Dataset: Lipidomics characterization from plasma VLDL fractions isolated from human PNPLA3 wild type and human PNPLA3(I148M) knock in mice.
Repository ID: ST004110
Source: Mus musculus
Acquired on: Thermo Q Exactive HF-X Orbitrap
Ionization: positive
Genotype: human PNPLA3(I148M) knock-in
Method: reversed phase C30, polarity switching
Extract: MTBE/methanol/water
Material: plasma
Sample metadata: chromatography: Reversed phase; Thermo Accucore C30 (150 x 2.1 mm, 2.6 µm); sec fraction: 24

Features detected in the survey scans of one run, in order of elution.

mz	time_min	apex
694.6514	22.56	3.9e5
210.0852	22.56	1.8e5
565.5375	22.56	1.3e5
308.2434	22.57	2.1e5
751.6336	22.57	1.8e5
263.1867	22.57	1.6e5
350.2666	22.58	4.0e5
392.3137	22.58	3.8e5
993.0698	22.58	3.2e5
1049.1322	22.58	2.5e5
259.1402	22.58	2.5e5
443.3347	22.58	2.2e5
571.4619	22.58	1.9e5
240.1081	22.58	1.6e5
301.1264	22.58	1.5e5
220.1059	22.58	1.5e5
267.1435	22.58	1.4e5
311.1448	22.58	1.4e5
272.1858	22.58	1.4e5
360.3235	22.58	1.3e5
344.1765	22.60	3.5e5
443.1834	22.60	3.4e5
283.2245	22.60	2.9e5
409.1986	22.60	2.2e5
323.1828	22.60	1.5e5
446.3423	22.60	1.3e5
437.1937	22.62	2.3e5
739.5742	22.63	3.0e5
337.2345	22.63	1.8e5
221.1015	22.63	1.7e5
679.5761	22.64	5.5e5
275.1236	22.64	4.8e5
517.2568	22.64	4.7e5
1021.1017	22.64	3.1e5
207.0853	22.64	2.9e5
415.3033	22.64	2.3e5
295.1880	22.64	2.2e5
287.1468	22.64	2.2e5
876.8396	22.64	2.0e5
356.2856	22.64	2.0e5
